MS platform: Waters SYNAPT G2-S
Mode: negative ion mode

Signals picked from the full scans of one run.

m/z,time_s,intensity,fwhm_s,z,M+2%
728.710,722,2.8e2,76,-,-
182.921,722,2.8e2,35,-,-
149.994,722,2.4e2,76,-,-
838.589,722,2.2e2,20,-,-
164.928,722,2.1e2,35,-,-
154.996,722,1.9e2,56,-,-
333.015,722,1.8e2,48,-,-
820.697,726,4.8e2,51,-,-
137.024,726,3.8e2,72,-,-
600.769,726,3.2e2,31,-,-
212.909,726,2.4e2,101,-,-
730.804,726,2.2e2,48,-,-
773.783,726,1.9e2,31,-,-
448.821,726,1.6e2,40,-,-
266.931,730,5.7e2,84,-,-
129.056,730,4.3e2,84,-,-
340.999,730,3.7e2,112,-,-
278.970,730,3.4e2,76,-,-
142.996,730,3.2e2,101,-,-
560.791,730,2.6e2,33,-,-
183.011,730,2.3e2,20,-,-
312.168,730,1.9e2,68,-,-
169.050,730,1.8e2,28,-,-
237.036,730,1.8e2,43,-,-
327.176,734,6.5e2,44,-,-
323.186,734,4.3e2,40,-,-
586.798,734,3.3e2,68,-,-
357.155,734,3.3e2,56,-,-
125.929,734,2.6e2,64,-,-
216.981,734,1.8e2,28,-,-
109.030,734,1.7e2,53,-,-
570.818,738,3.3e2,25,-,-
553.853,738,3.1e2,112,-,-
262.978,738,2.7e2,21,-,-
492.806,738,2.6e2,104,-,-
195.063,738,2.2e2,40,-,-
201.989,738,2.1e2,92,-,-
674.320,738,1.9e2,36,-,-
576.768,738,1.8e2,35,-,-
848.751,738,1.7e2,44,-,-
441.248,742,5.6e2,41,-,-
138.019,742,4.9e2,96,-,-
369.170,742,4.1e2,144,-,-
353.161,742,3.8e2,28,-,-
167.034,742,2.8e2,99,-,-
279.160,742,2.6e2,100,-,-
166.955,742,2.6e2,53,-,-
196.098,742,2.1e2,48,-,-
758.815,742,2.1e2,28,-,-
537.886,742,2.0e2,23,-,-
638.813,747,4.4e2,51,-,-
246.037,747,3.7e2,36,-,-
218.987,747,3.0e2,33,-,-
417.883,747,2.7e2,97,-,-
721.771,747,2.7e2,28,-,-
216.944,747,2.5e2,72,-,-
453.920,747,2.5e2,28,-,-
168.989,747,2.2e2,84,-,-
605.867,747,1.5e2,40,-,-
596.877,750,3.1e2,68,-,-
532.789,750,2.2e2,53,-,-
804.572,750,2.0e2,20,-,-
137.035,750,1.4e2,15,-,-
220.953,754,6.4e2,84,-,-
283.109,754,5.8e2,60,-,-
265.873,754,5.4e2,43,-,-
846.705,754,4.0e2,36,-,-
518.809,754,3.6e2,48,-,-
289.972,754,3.2e2,36,-,-
149.024,754,3.2e2,69,-,-
225.023,754,2.6e2,63,-,-
144.067,754,2.3e2,112,-,-
422.823,754,2.3e2,31,-,-
246.990,754,2.1e2,53,-,-
826.724,754,2.0e2,36,-,-
356.156,758,1.1e3,99,-,-
354.141,758,3.7e2,28,-,-
234.967,758,3.5e2,23,-,-
308.959,758,3.5e2,33,-,-
179.054,758,2.4e2,25,-,-
560.795,758,2.4e2,32,-,-
408.847,758,2.4e2,84,-,-
340.861,758,2.3e2,88,-,-
225.111,758,1.4e2,53,-,-
213.014,762,1.2e3,117,-,-
157.011,762,1.0e3,109,-,-
104.954,762,5.4e2,65,-,-
384.188,762,5.4e2,40,-,-
254.904,762,4.5e2,116,-,-
830.733,762,4.3e2,40,-,-
233.154,762,3.2e2,71,-,-
569.825,762,3.0e2,40,-,-
574.769,762,2.6e2,81,-,-
263.131,762,2.1e2,20,-,-
167.975,762,1.8e2,28,-,-
542.821,766,6.2e2,84,-,-
135.895,766,4.0e2,101,-,-
187.097,766,3.7e2,73,-,-
774.787,766,3.7e2,61,-,-
139.002,766,3.2e2,73,-,-
228.979,766,3.2e2,97,-,-
382.173,766,3.0e2,48,-,-
348.997,766,2.1e2,33,-,-
512.915,766,1.9e2,76,-,-
782.715,766,1.8e2,68,-,-
134.047,770,8.3e2,107,-,-
364.868,770,5.5e2,69,-,-
490.808,770,4.8e2,48,-,-
691.528,770,3.6e2,48,-,-
726.712,770,3.0e2,81,-,-
274.974,770,2.9e2,36,-,-
262.977,770,2.8e2,16,-,-
160.041,770,2.5e2,25,-,-
696.808,770,2.0e2,28,-,-
165.019,770,2.0e2,21,-,-
353.158,770,1.9e2,32,-,-
399.174,775,7.1e2,49,-,-
239.066,775,4.9e2,43,-,-
197.042,775,4.6e2,53,-,-
309.172,775,4.5e2,80,-,-
181.001,775,3.2e2,36,-,-
166.996,775,2.9e2,48,-,-
763.567,775,2.8e2,120,1,-
337.203,775,2.4e2,33,-,-
191.020,775,2.0e2,36,-,-
794.697,778,4.1e2,63,-,-
628.779,778,4.0e2,81,-,-
151.040,778,2.8e2,64,-,-
773.522,778,1.7e2,44,-,-
137.892,778,1.3e2,20,-,-
213.037,782,3.6e2,73,-,-
644.753,782,3.5e2,112,-,-
250.144,782,3.1e2,163,-,-
341.139,786,6.0e2,99,-,-
364.864,786,4.6e2,64,-,-
224.999,786,3.9e2,61,-,-
128.035,786,2.5e2,92,-,-
263.875,790,6.8e2,16,-,-
558.795,790,5.3e2,56,-,-
406.848,790,4.4e2,52,-,-
544.820,790,3.9e2,73,-,-
677.425,790,2.6e2,53,-,-
500.837,795,2.7e3,21,-,-
652.783,795,2.5e3,20,-,-
736.742,795,1.4e3,40,-,-
134.865,795,1.2e3,45,-,-
196.946,795,1.2e3,65,-,-
432.851,795,1.1e3,93,-,-
132.868,795,1.1e3,21,-,-
722.768,795,9.5e2,21,-,-
339.197,795,9.2e2,32,-,-
846.716,795,7.9e2,25,-,-
516.810,795,7.9e2,73,-,-
654.781,795,7.7e2,40,-,-
362.233,795,7.0e2,28,-,-
474.836,795,6.9e2,89,-,-
365.232,795,5.9e2,28,-,-
710.740,795,5.8e2,84,-,-
805.610,795,5.2e2,63,-,-
764.755,795,5.2e2,61,-,-
406.853,795,5.1e2,45,-,-
642.755,795,4.4e2,112,-,-
600.772,795,4.3e2,20,-,-
324.887,795,4.0e2,35,-,-
365.161,795,3.8e2,32,-,-
670.757,795,3.4e2,80,-,-
838.677,795,3.3e2,28,-,-
485.271,795,3.2e2,60,-,-
434.850,795,3.0e2,124,-,-
348.892,798,3.0e3,93,-,-
804.728,798,2.1e3,17,-,-
584.797,798,1.6e3,36,-,-
706.794,798,1.5e3,13,-,-
830.738,798,1.3e3,24,-,-
668.757,798,1.0e3,37,-,-
694.767,798,9.4e2,29,-,-
806.775,798,8.0e2,13,-,-
815.760,798,7.6e2,13,-,-
390.877,798,6.7e2,53,-,-
128.959,798,6.2e2,101,-,-
848.712,798,5.9e2,13,-,-
712.738,798,5.6e2,25,-,-
696.764,798,5.5e2,36,-,-
680.792,798,5.3e2,21,-,-
764.793,798,5.1e2,21,-,-
823.747,798,4.6e2,21,-,-
401.907,798,4.6e2,17,-,-
476.834,798,4.3e2,93,-,-
285.114,798,3.2e2,32,-,-
836.564,803,2.5e3,20,1,-
772.512,803,2.0e3,20,-,-
673.310,803,2.0e3,16,1,-
377.241,803,1.3e3,32,-,-
374.901,803,1.2e3,32,-,-
417.234,803,1.1e3,20,-,-
415.220,803,8.4e2,20,-,-
255.231,803,6.8e2,20,-,-
307.192,803,6.2e2,65,-,-
333.006,803,3.9e2,65,-,-
392.873,803,3.5e2,85,-,-
